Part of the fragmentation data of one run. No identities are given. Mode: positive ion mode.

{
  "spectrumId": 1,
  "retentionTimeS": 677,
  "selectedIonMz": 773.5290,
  "mass": [122.097,185.044,201.074,203.054,226.951,237.223,312.263,314.274,430.912,493.274,495.291,496.293,497.309,498.306,498.904,515.256,519.294,520.294,770.471,770.570,771.495,771.601],
  "ab": [114,86,48,57,82,74,52,47,84,60,623,126,154,58,88,63,224,107,56,53,1000,107]
}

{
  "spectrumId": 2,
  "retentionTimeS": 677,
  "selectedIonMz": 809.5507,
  "mass": [95.087,147.114,236.208,265.981,313.275,335.217,423.195,497.306,498.309,499.310,553.297,554.294,645.868,647.483,679.443,680.436,747.501,791.618,806.536,806.837,807.509,807.554],
  "ab": [76,77,76,65,199,129,76,1000,294,71,277,143,61,101,99,73,160,69,74,69,88,67]
}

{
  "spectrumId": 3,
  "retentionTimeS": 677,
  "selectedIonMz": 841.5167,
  "mass": [158.962,226.949,292.187,430.907,495.288,496.297,497.310,566.884,585.446,702.867,770.846,771.492,772.495,773.517,774.516,775.519,776.507,795.501,837.569,838.583,839.555,839.673],
  "ab": [121,244,114,142,226,148,181,196,243,109,106,279,168,1000,528,357,103,100,166,202,138,199]
}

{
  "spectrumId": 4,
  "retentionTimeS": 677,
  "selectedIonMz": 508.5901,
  "mass": [100.110,113.046,116.053,133.101,186.093,232.126,256.299,319.240,361.111,371.168,374.210,422.211,437.232,438.235,441.294,442.296,455.438,469.328,470.337,471.322,504.233,505.344],
  "ab": [441,449,390,381,381,390,627,415,508,407,424,602,466,576,508,704,398,1000,873,415,415,508]
}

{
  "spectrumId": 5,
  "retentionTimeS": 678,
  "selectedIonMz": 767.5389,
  "mass": [116.055,226.952,248.212,273.210,311.257,331.227,335.256,338.276,430.913,469.278,495.287,498.899,515.259,519.290,566.878,571.466,572.478,589.474,730.972,764.503,765.540,767.531],
  "ab": [158,440,177,158,486,161,161,155,260,164,282,245,177,248,316,223,254,214,149,161,248,1000]
}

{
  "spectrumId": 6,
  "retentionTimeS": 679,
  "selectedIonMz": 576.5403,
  "mass": [135.115,226.947,231.093,232.896,284.253,307.223,325.272,338.347,349.180,362.935,392.331,442.291,511.257,540.327,541.850,559.968,562.348,569.376,573.431,574.357,574.435,576.532],
  "ab": [86,97,108,128,95,95,99,99,97,99,97,82,82,88,99,106,117,93,95,91,115,1000]
}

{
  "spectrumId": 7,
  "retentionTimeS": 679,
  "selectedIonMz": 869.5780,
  "mass": [226.946,271.161,438.494,441.294,455.305,462.192,498.321,535.229,536.230,537.229,567.263,594.246,595.251,596.253,702.867,803.523,809.539,810.544,865.596,865.681,866.603,867.596],
  "ab": [103,75,81,123,88,88,89,684,212,80,98,488,1000,286,78,156,324,114,98,75,195,169]
}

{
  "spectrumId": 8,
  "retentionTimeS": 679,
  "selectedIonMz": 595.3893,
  "mass": [108.053,173.081,215.117,312.286,320.888,335.225,340.201,399.214,451.223,492.543,525.284,526.286,554.543,555.373,562.362,564.862,569.366,579.580,592.371,592.530,593.363,593.494],
  "ab": [500,564,468,542,585,500,436,458,585,468,1000,915,713,458,479,564,489,542,511,649,447,638]
}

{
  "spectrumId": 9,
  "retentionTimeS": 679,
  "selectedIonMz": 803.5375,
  "mass": [147.123,158.969,239.165,313.215,313.275,314.273,335.214,397.217,477.382,497.306,498.310,499.310,553.301,574.290,799.472,800.485,800.567,800.630,801.503,801.566,801.615,803.527],
  "ab": [89,72,93,77,252,148,93,76,94,901,143,166,252,73,70,107,77,89,127,281,79,1000]
}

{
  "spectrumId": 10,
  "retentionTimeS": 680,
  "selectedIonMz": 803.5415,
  "mass": [185.049,313.273,314.274,327.180,335.218,336.713,375.246,383.277,441.296,477.388,482.299,497.309,498.310,499.315,735.500,799.485,799.687,800.489,801.486,801.564,801.662,801.707],
  "ab": [61,149,129,65,85,70,62,75,83,80,57,1000,312,90,63,58,92,62,67,85,65,122]
}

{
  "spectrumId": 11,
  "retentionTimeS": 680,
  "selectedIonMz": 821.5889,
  "mass": [163.153,218.924,253.071,257.135,283.314,285.230,311.257,336.262,388.252,438.496,448.918,494.570,546.282,589.542,603.473,755.371,817.512,817.599,818.535,818.628,819.615,819.693],
  "ab": [452,520,539,471,414,433,606,452,433,625,423,490,500,423,414,471,520,616,625,856,1000,654]
}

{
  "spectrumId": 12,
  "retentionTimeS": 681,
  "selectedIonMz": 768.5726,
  "mass": [121.097,127.037,183.103,185.041,226.948,237.224,243.085,261.219,311.259,335.259,336.262,495.291,498.900,519.293,520.299,571.471,589.478,590.489,699.490,765.531,765.574,766.538],
  "ab": [81,115,84,133,163,88,126,104,228,221,123,1000,103,517,137,181,274,125,93,84,91,121]
}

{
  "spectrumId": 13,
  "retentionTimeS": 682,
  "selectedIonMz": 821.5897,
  "mass": [173.078,175.063,187.062,226.946,241.126,311.299,333.883,399.207,405.255,469.345,480.950,493.275,621.409,669.417,682.556,735.464,741.530,757.514,774.581,818.519,818.626,819.470],
  "ab": [612,647,553,824,542,588,530,1000,530,553,565,565,553,612,600,918,565,565,553,530,636,765]
}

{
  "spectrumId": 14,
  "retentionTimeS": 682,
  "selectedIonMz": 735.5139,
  "mass": [145.053,173.078,185.052,191.064,211.210,226.951,285.235,323.291,366.316,397.253,429.263,455.257,469.281,469.325,507.290,508.301,536.353,665.447,688.886,732.826,733.533,733.830],
  "ab": [210,215,258,210,262,691,288,240,215,197,202,373,1000,215,588,215,206,313,210,232,292,249]
}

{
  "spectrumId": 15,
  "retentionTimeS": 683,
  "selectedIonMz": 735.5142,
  "mass": [149.128,171.066,187.141,201.039,201.079,212.206,226.950,285.242,411.277,449.324,455.254,464.878,469.271,470.279,507.297,508.291,509.317,562.862,723.203,731.175,733.523,733.616],
  "ab": [210,194,194,222,185,210,411,427,185,222,440,202,782,234,1000,395,214,210,190,206,803,387]
}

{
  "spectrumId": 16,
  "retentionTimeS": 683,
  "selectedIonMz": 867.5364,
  "mass": [299.073,438.508,519.293,521.309,522.306,535.232,595.251,735.503,799.532,800.533,801.539,802.543,809.546,821.513,865.599],
  "ab": [59,42,88,176,72,72,58,54,1000,519,178,47,43,53,84]
}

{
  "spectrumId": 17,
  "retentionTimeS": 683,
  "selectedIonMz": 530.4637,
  "mass": [123.114,158.959,165.062,173.078,200.861,200.946,226.952,253.152,258.141,265.267,278.138,308.903,326.066,361.156,392.359,395.222,425.352,463.330,474.558,485.441,513.395,528.427],
  "ab": [348,469,365,487,417,374,1000,383,513,478,383,530,365,469,322,374,322,330,374,339,435,591]
}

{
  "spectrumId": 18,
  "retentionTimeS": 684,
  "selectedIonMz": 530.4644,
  "mass": [109.104,173.081,175.007,185.896,226.943,253.157,256.963,260.952,275.109,297.097,357.136,366.247,395.114,405.087,426.028,465.207,477.256,496.332,519.884,527.298,528.438,528.558],
  "ab": [383,301,323,353,308,421,398,316,421,361,383,421,398,346,406,338,323,368,338,1000,443,331]
}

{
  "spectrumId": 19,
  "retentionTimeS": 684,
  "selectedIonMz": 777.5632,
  "mass": [171.011,226.953,243.153,271.082,301.178,335.260,337.284,338.277,434.384,495.290,496.294,519.289,522.309,615.493,733.500,759.545,773.514,774.517,774.611,774.673,774.904,775.502],
  "ab": [284,333,289,431,275,436,348,289,265,348,500,279,279,328,328,387,426,1000,372,314,338,328]
}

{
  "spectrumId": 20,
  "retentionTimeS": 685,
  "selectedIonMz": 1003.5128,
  "mass": [158.964,192.144,226.955,227.964,243.948,259.101,483.247,498.894,519.326,521.307,559.283,562.309,577.522,799.530,800.535,801.543,822.513,834.441,867.520,871.622,957.488,1001.675],
  "ab": [132,104,204,98,98,103,87,118,81,120,86,122,142,1000,409,211,144,82,139,79,265,99]
}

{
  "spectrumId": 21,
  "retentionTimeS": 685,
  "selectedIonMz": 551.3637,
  "mass": [156.951,185.111,213.015,232.131,262.252,264.266,265.286,278.280,284.264,305.168,312.247,312.288,481.258,490.452,492.475,506.315,534.526,535.525,535.795,536.543,549.359,551.358],
  "ab": [112,116,112,126,163,270,114,114,158,156,105,254,221,358,114,105,107,186,107,128,193,1000]
}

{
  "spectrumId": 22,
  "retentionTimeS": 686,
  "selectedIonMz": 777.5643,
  "mass": [107.087,271.080,311.253,313.275,338.292,449.335,472.916,495.290,495.574,496.294,548.455,608.772,615.493,638.430,707.457,711.102,759.567,761.545,773.511,773.603,774.520,775.525],
  "ab": [241,282,405,264,273,245,286,932,314,573,482,273,259,268,259,341,336,264,791,336,1000,996]
}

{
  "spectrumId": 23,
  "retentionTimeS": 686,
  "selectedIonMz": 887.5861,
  "mass": [430.916,438.500,441.295,533.254,575.269,592.264,593.277,594.266,608.259,609.268,631.332,632.333,659.359,725.519,799.539,825.514,826.532,828.562,829.570,884.704,885.549,885.716],
  "ab": [170,119,127,122,212,168,227,127,136,288,104,145,142,130,130,110,263,167,112,136,1000,125]
}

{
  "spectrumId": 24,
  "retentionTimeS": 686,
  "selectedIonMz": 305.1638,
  "mass": [249.199,285.179,303.109,303.136,303.179,305.159],
  "ab": [41,33,47,63,31,1000]
}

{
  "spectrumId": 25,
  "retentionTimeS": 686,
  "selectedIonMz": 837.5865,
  "mass": [226.954,239.235,291.193,293.173,293.208,353.270,555.225,566.893,567.378,581.330,583.435,585.444,636.423,738.466,771.491,772.501,773.513,833.440,834.446,834.508,835.455,835.593],
  "ab": [485,208,294,198,229,195,263,314,191,259,341,263,447,215,300,239,416,608,1000,246,270,290]
}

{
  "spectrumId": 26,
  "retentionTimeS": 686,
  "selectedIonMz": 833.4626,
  "mass": [130.159,158.965,161.136,226.953,323.199,357.243,397.241,497.410,555.218,556.216,566.890,605.240,606.254,610.462,702.862,727.580,765.564,794.540,829.654,830.533,831.087,831.657],
  "ab": [294,614,356,583,356,301,307,301,1000,417,448,779,325,307,515,344,362,325,368,570,313,374]
}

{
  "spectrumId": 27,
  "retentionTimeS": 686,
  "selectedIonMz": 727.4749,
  "mass": [150.128,226.959,243.942,304.977,307.219,320.862,330.745,333.355,388.945,393.206,406.955,417.258,417.343,438.505,451.814,524.824,593.272,628.910,665.397,685.435,686.445,725.407],
  "ab": [241,246,235,241,273,251,262,246,235,235,284,246,273,404,295,344,241,257,241,1000,306,322]
}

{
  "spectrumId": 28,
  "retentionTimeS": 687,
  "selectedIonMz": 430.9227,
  "mass": [158.962,163.111,165.092,167.098,176.086,189.129,191.107,226.952,233.157,244.953,259.133,294.944,295.218,301.141,311.306,411.185,427.229,429.172,429.259,429.282,429.320,429.373],
  "ab": [151,130,246,103,99,97,166,1000,86,97,94,94,84,92,88,88,90,185,141,168,454,536]
}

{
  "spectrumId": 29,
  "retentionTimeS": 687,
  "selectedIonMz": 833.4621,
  "mass": [109.102,226.951,229.122,231.208,244.088,285.243,291.184,339.193,362.934,421.242,430.916,510.852,519.309,521.452,555.215,556.220,557.221,566.872,605.240,764.568,831.660,831.882],
  "ab": [298,779,276,265,265,265,276,276,458,320,342,265,287,376,1000,309,309,348,530,331,387,271]
}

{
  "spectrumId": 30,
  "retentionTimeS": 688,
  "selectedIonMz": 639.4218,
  "mass": [142.935,150.133,158.962,202.099,265.961,283.264,284.209,296.265,302.866,302.980,303.138,393.207,431.926,441.309,481.269,551.372,569.314,570.314,574.519,603.390,636.421,637.426],
  "ab": [114,145,223,148,123,246,117,145,134,148,123,117,126,159,120,142,176,165,366,151,1000,871]
}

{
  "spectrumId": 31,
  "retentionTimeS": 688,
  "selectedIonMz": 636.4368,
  "mass": [158.964,226.954,227.964,261.135,283.315,311.304,362.926,378.196,396.220,430.910,438.229,469.363,498.908,510.583,569.305,569.353,570.313,633.124,633.417,633.532,634.410,634.902],
  "ab": [699,615,319,283,319,349,416,331,392,976,295,422,283,319,530,416,367,283,434,392,1000,283]
}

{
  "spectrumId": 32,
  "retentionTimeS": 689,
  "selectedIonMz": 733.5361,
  "mass": [158.968,198.949,226.953,235.994,265.166,269.124,362.918,362.950,430.916,495.558,509.566,533.341,569.337,614.475,668.974,699.979,711.506,730.575,730.978,731.415,731.579,731.686],
  "ab": [838,436,1000,419,470,462,410,462,898,658,453,504,419,496,462,427,581,573,436,881,786,487]
}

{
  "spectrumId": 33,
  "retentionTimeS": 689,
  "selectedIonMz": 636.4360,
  "mass": [158.966,188.835,201.073,215.087,217.099,222.147,226.954,228.957,247.203,362.925,371.225,374.256,382.351,396.223,430.918,438.227,492.330,569.319,572.408,590.402,594.552,634.399],
  "ab": [792,218,427,204,218,284,1000,218,213,512,209,218,227,294,796,313,209,550,261,218,209,299]
}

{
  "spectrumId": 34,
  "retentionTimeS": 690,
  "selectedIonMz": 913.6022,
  "mass": [226.949,362.916,494.565,495.569,496.571,497.303,523.316,631.331,632.335,657.346,685.371,748.508,773.519,774.521,775.518,776.544,909.559,910.677,910.738,911.566,911.618,911.703],
  "ab": [103,67,1000,198,83,116,73,132,77,80,111,61,454,375,147,72,67,71,93,74,91,76]
}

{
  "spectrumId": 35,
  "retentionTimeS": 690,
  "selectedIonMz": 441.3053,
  "mass": [165.059,172.113,173.078,213.076,215.248,252.900,270.971,275.117,303.153,371.167,372.165,395.360,399.236,401.228,420.417,438.240,438.433,438.500,439.239,439.336,439.507],
  "ab": [97,107,177,113,85,133,103,79,97,87,111,77,60,75,91,147,83,1000,121,87,766]
}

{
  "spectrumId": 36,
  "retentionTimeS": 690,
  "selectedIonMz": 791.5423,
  "mass": [213.114,235.139,248.080,258.247,289.141,430.385,430.917,495.282,505.363,519.028,522.206,535.286,567.417,672.546,710.509,727.447,749.771,787.491,787.569,788.865,789.497,789.580],
  "ab": [181,188,153,147,209,153,141,144,153,169,147,159,159,141,141,216,150,144,150,225,153,1000]
}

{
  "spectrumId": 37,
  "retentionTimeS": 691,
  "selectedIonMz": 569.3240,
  "mass": [95.083,158.966,201.067,226.949,268.296,274.042,282.317,285.240,311.260,338.259,362.922,375.250,430.914,507.548,520.584,532.370,534.346,566.377,566.622,567.273,567.405,567.457],
  "ab": [343,358,343,796,328,387,343,496,328,336,1000,358,416,387,328,328,387,380,380,350,358,781]
}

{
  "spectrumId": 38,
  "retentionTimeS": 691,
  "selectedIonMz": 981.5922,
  "mass": [150.126,217.100,299.072,387.214,438.233,438.492,454.436,494.571,497.308,542.225,685.298,773.514,774.515,775.511,842.497,913.587,914.587,915.580,933.483,944.805,977.700,978.738],
  "ab": [111,111,164,115,105,107,125,134,204,107,113,488,178,128,130,1000,488,298,105,111,148,111]
}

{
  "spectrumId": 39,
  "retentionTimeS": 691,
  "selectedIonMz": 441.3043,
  "mass": [172.039,373.158,438.238,438.503,439.508],
  "ab": [41,53,137,1000,603]
}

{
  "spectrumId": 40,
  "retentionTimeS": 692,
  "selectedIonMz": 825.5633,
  "mass": [158.966,171.119,245.075,251.240,252.098,351.308,364.295,368.946,415.307,425.189,430.945,494.563,519.296,539.336,547.324,548.340,549.148,549.327,821.574,822.594,823.523,824.054],
  "ab": [204,213,204,243,230,196,330,204,235,222,239,261,495,226,1000,209,213,261,213,478,270,204]
}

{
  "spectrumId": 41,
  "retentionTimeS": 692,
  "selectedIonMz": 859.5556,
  "mass": [158.962,226.953,375.248,441.297,442.305,495.561,509.237,547.468,565.279,605.223,745.447,746.452,748.506,798.627,855.580,855.671,856.672,857.458,857.565,857.666,857.705,859.544],
  "ab": [125,296,169,327,123,158,121,121,123,154,307,129,121,154,132,143,178,123,443,138,151,1000]
}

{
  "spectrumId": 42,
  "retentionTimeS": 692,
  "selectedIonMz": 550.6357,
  "mass": [217.109,228.236,264.272,278.285,279.283,296.308,312.305,358.274,415.875,464.511,466.249,481.258,481.290,503.278,504.250,508.554,521.581,534.527,535.512,548.244,548.298,550.628],
  "ab": [131,144,246,211,153,137,150,160,141,156,204,383,271,172,134,134,144,633,246,192,141,1000]
}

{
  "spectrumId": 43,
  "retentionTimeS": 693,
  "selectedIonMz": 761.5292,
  "mass": [109.032,158.965,226.950,230.997,299.258,300.276,447.311,469.276,483.292,494.565,519.298,533.302,534.323,535.430,563.129,642.407,697.483,698.485,728.003,758.462,759.451,759.527],
  "ab": [303,495,420,277,633,287,309,1000,436,319,441,319,340,441,293,271,686,277,303,431,596,553]
}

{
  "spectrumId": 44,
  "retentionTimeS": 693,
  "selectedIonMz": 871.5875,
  "mass": [131.110,158.961,226.952,234.162,275.171,438.507,441.302,514.350,533.254,534.267,535.238,583.248,592.268,593.278,594.281,595.254,596.256,615.489,648.442,803.414,868.745,871.575],
  "ab": [108,159,306,117,108,153,170,104,480,191,333,125,444,879,637,316,151,136,125,144,119,1000]
}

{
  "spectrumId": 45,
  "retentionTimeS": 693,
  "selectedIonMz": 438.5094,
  "mass": [135.002,146.989,149.022,155.101,155.148,185.892,186.123,186.223,206.090,243.285,245.054,266.222,269.187,287.190,310.841,334.186,371.163,372.161,417.991,419.246,435.302,436.301],
  "ab": [1000,883,633,683,583,883,600,700,850,583,617,850,766,583,717,600,600,617,617,516,483,683]
}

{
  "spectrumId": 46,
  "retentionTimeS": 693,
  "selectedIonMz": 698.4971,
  "mass": [151.137,226.954,242.925,265.281,311.294,376.223,430.917,441.244,447.328,469.277,469.330,494.574,497.306,498.902,535.448,566.893,634.879,635.427,692.984,695.446,696.662,698.491],
  "ab": [44,93,44,48,146,43,124,48,48,97,70,51,58,49,48,84,61,53,52,86,52,1000]
}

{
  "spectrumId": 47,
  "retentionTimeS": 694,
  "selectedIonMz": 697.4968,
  "mass": [158.969,183.172,201.189,203.052,257.209,269.249,285.240,311.289,367.274,430.924,441.246,442.244,469.276,470.282,497.305,498.303,650.601,693.473,694.479,694.635,695.421,697.487],
  "ab": [9,23,9,14,16,10,13,23,11,11,61,22,114,22,36,17,14,10,11,10,17,1000]
}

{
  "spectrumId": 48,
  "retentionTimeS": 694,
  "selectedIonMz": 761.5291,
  "mass": [123.117,185.036,243.083,299.153,299.261,300.253,335.258,469.282,483.294,484.293,491.948,497.309,505.275,519.291,520.297,521.295,535.428,570.584,697.487,698.487,757.588,759.452],
  "ab": [98,103,154,101,216,107,141,218,967,617,98,113,144,383,111,193,182,105,1000,432,114,163]
}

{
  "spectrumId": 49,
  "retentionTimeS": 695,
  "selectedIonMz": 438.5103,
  "mass": [166.985,237.081,251.060,270.317,283.288,287.142,288.878,299.338,301.186,302.178,305.194,357.153,371.166,372.182,373.272,390.161,394.401,396.426,401.345,422.359,431.960,436.363],
  "ab": [656,703,828,859,594,656,1000,609,625,688,938,766,656,578,703,563,594,797,578,578,688,594]
}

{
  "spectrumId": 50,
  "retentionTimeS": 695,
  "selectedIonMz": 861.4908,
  "mass": [167.067,313.255,437.213,441.293,442.300,447.378,455.324,583.248,584.259,585.266,605.234,606.243,745.440,747.438,857.577,857.590,857.689,858.575,858.684,859.463,859.541,859.697],
  "ab": [171,167,177,282,210,174,167,321,292,174,321,436,331,187,207,394,236,390,197,174,1000,423]
}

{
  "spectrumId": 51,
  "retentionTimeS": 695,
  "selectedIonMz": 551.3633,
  "mass": [133.083,142.938,199.146,239.233,254.283,258.289,259.124,264.269,279.288,298.341,299.356,336.926,350.220,354.162,380.192,481.262,485.789,506.573,534.522,535.532,548.355,549.432],
  "ab": [426,444,478,391,435,374,478,418,504,374,374,383,487,400,418,1000,461,400,957,435,617,574]
}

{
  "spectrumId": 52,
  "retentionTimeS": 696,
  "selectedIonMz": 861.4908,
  "mass": [226.953,264.177,270.984,301.213,425.332,441.295,494.559,577.490,583.253,584.252,585.250,605.243,606.240,697.490,746.454,857.571,857.679,858.569,858.689,859.476,859.539,859.696],
  "ab": [165,123,322,129,136,355,138,134,787,234,167,380,142,159,175,353,276,453,215,267,1000,228]
}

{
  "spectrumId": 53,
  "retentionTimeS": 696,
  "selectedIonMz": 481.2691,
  "mass": [125.098,127.037,214.245,254.292,257.260,282.311,297.156,342.282,344.132,345.144,433.321,441.295,442.288,443.311,462.505,478.282,478.316,478.354,479.241,479.334,479.456,481.263],
  "ab": [54,79,62,61,56,73,63,69,63,58,55,156,63,62,66,59,108,62,56,70,72,1000]
}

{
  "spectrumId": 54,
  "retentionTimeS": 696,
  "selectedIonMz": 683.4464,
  "mass": [110.025,148.068,173.157,186.883,202.169,252.155,294.183,297.276,298.282,306.255,389.433,419.236,447.942,521.243,616.416,616.487,617.326,618.426,680.461,681.376,681.421,681.471],
  "ab": [875,1000,928,822,822,946,804,928,822,875,804,804,946,857,893,840,982,822,911,964,840,893]
}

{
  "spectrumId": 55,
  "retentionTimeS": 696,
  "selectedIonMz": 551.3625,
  "mass": [95.085,142.959,166.086,200.098,201.071,226.952,227.259,250.254,264.268,270.320,296.289,298.350,309.347,353.200,425.221,432.274,482.264,508.253,534.488,534.525,549.339,551.354],
  "ab": [89,102,120,96,104,118,94,79,110,81,79,132,91,79,87,120,120,81,150,124,136,1000]
}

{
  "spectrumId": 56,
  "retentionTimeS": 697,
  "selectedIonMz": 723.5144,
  "mass": [95.085,145.051,285.244,313.286,339.289,430.972,435.760,448.292,463.469,469.279,470.279,471.277,495.292,496.295,524.343,579.429,685.426,686.442,719.829,721.376,721.497,721.829],
  "ab": [118,116,151,104,138,99,108,118,106,1000,208,108,310,174,145,133,113,143,99,106,131,113]
}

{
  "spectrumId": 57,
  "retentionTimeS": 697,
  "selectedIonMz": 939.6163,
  "mass": [226.953,348.104,487.128,494.562,498.312,515.270,521.312,522.597,527.207,599.201,659.360,660.358,683.364,724.498,773.509,777.535,847.623,904.201,917.893,936.621,936.665,939.603],
  "ab": [38,24,21,66,21,24,27,65,22,22,115,57,60,30,24,38,24,22,25,35,29,1000]
}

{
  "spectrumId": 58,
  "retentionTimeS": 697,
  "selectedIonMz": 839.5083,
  "mass": [226.953,292.196,353.267,357.253,375.252,376.253,427.292,566.884,585.453,613.483,614.484,615.485,771.483,773.516,775.521,835.461,836.464,836.643,837.473,837.581,837.669,839.498],
  "ab": [227,194,188,167,476,140,118,159,190,693,293,142,212,206,192,256,227,130,144,206,169,1000]
}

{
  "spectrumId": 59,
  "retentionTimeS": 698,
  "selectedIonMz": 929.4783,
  "mass": [211.051,211.141,273.226,407.282,494.567,495.567,583.251,584.252,603.455,605.225,697.489,723.505,724.515,859.452,861.474,862.481,863.491,881.438,882.472,926.684,927.663,929.465],
  "ab": [98,96,114,101,348,116,232,123,127,122,107,328,160,101,1000,552,203,118,109,123,175,563]
}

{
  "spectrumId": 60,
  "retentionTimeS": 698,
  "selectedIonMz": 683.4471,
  "mass": [152.068,185.133,281.053,283.121,283.268,284.999,285.241,301.172,311.293,338.238,353.219,365.267,419.229,508.985,520.583,521.580,614.561,637.403,657.592,680.450,680.948,681.422],
  "ab": [429,633,429,449,459,449,510,551,510,469,469,490,429,664,459,459,541,490,469,1000,449,592]
}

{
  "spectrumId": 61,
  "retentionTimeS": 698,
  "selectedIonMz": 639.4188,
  "mass": [150.129,158.968,251.252,282.311,283.263,300.969,311.296,356.213,424.201,459.349,482.257,520.572,553.290,569.315,574.495,578.591,596.939,622.111,636.429,637.365,637.411,637.546],
  "ab": [360,302,374,288,568,360,288,309,316,309,302,302,424,532,460,475,324,302,403,316,1000,374]
}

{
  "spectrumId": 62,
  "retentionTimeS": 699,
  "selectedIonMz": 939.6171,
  "mass": [155.116,215.106,313.274,325.116,347.096,405.139,441.277,494.562,497.306,521.312,522.604,585.460,659.359,660.367,661.373,683.362,684.374,777.540,778.547,780.556,878.743,939.604],
  "ab": [11,11,14,10,16,11,11,15,20,15,15,11,120,81,12,50,31,24,13,12,11,1000]
}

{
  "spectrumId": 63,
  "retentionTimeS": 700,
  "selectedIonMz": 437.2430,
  "mass": [140.961,165.853,191.189,236.876,237.734,261.217,267.150,304.989,317.239,331.177,363.216,371.166,375.279,391.285,434.283,434.760,435.219,435.293,435.345,435.390,435.461,437.237],
  "ab": [48,42,42,38,45,36,40,38,48,43,42,49,49,43,144,52,111,68,39,41,39,1000]
}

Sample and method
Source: Cyanobacteria
Acquired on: maXis
Preparation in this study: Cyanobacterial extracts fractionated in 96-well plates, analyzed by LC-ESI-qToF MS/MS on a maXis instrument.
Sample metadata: method: LC-ESI-qToF MS/MS, maXis
Dataset: Cyanobacteria
MassIVE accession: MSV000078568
